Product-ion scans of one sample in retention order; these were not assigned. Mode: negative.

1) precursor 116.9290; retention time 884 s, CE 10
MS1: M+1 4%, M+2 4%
mz,intensity
116.9273,999

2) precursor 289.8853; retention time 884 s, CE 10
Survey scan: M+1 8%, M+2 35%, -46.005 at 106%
mz,intensity
132.8969,241
162.8932,135
203.9078,999
230.9339,333
245.8611,779

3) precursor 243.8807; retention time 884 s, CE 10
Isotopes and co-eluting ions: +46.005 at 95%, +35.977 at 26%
mz,intensity
92.0297,197
116.9297,591
200.8803,999

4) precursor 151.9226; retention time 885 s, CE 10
mz,intensity
79.9648,999

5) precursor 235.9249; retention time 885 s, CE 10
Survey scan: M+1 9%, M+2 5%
mz,intensity
97.8819,487
101.9382,999
132.0449,996
132.0730,640
161.9069,384
162.8920,792
166.9091,973
191.9174,384
198.8894,589
203.8277,717

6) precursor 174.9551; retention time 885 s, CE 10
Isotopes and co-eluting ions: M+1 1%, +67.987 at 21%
mz,intensity
84.9607,707
156.9050,999
174.9553,707

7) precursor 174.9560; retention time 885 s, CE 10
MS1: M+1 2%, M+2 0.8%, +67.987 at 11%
mz,intensity
86.9743,999
102.9710,494
130.9644,562
148.0886,230
158.8937,551

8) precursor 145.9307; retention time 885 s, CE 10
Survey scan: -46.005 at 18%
mz,intensity
132.4379,999

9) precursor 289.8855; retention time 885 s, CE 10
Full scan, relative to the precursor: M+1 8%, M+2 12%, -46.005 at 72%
mz,intensity
108.8960,999
245.8580,954

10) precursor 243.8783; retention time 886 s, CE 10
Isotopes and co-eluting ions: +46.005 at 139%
mz,intensity
130.9644,999
146.9591,566
226.8695,500
227.8461,533

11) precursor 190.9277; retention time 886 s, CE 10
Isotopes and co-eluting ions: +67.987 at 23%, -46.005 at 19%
mz,intensity
102.9332,999
130.4789,699

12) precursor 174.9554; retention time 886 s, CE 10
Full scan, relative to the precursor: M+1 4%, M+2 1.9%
mz,intensity
67.4427,247
84.0241,803
122.5634,896
130.9669,423
131.5505,247
146.9593,629
163.6480,999

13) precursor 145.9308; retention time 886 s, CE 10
mz,intensity
58.9857,999

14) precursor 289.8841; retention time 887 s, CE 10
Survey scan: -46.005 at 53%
mz,intensity
202.8987,999
210.8670,230
225.0612,220
226.8763,679
231.8322,200
244.8889,300
245.8573,539

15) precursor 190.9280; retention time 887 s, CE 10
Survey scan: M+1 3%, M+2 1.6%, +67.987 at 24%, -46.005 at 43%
mz,intensity
148.9018,999

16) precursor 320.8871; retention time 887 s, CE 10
mz,intensity
144.9271,964
174.9452,618
174.9625,964
254.8812,896
306.8491,999

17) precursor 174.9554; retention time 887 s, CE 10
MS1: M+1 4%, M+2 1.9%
mz,intensity
102.9684,227
130.9657,242
174.9547,999

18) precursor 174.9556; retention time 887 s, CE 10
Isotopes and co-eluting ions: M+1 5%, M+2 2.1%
mz,intensity
64.0381,999
96.9685,554
127.8980,448
130.9606,341

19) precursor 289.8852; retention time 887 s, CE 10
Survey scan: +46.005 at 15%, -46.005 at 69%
mz,intensity
226.8664,799
230.8347,913
240.9096,999
246.9319,514

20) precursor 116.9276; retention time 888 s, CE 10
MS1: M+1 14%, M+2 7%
mz,intensity
99.9252,827
116.9264,999

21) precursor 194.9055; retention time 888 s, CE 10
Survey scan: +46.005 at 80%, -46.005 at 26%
mz,intensity
150.9164,999

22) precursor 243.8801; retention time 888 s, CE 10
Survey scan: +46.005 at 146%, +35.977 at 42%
mz,intensity
109.9342,673
147.8937,326
197.9759,714
208.8611,999

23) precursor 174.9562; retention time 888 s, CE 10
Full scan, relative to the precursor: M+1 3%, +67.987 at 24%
mz,intensity
54.9165,298
124.8972,999
128.9897,507
130.9655,939
147.9749,492
149.8420,731
159.8927,313

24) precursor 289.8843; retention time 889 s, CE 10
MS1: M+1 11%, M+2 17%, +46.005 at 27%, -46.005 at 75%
mz,intensity
113.9314,224
136.9352,999
147.8924,388
155.8841,984
227.8484,790
229.8803,611
250.0373,283

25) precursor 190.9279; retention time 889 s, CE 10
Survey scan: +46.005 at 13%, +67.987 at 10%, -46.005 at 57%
mz,intensity
132.9016,692
145.9158,999

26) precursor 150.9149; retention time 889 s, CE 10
mz,intensity
148.8965,999

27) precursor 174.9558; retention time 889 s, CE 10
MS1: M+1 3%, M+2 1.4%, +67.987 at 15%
mz,intensity
70.9710,549
84.9298,389
116.5961,999
130.9639,338

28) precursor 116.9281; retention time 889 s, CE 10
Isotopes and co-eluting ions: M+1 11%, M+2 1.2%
mz,intensity
99.9247,999

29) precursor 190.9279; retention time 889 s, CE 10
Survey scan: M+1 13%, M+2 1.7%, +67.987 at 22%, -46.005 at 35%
mz,intensity
99.9239,333
150.8974,999

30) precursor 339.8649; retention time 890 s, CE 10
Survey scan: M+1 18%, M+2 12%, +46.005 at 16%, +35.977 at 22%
mz,intensity
85.9462,317
100.9517,271
148.9030,372
150.9170,423
166.9088,677
209.0044,728
254.8821,999
323.8504,813

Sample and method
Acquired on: Waters SYNAPT G2-S
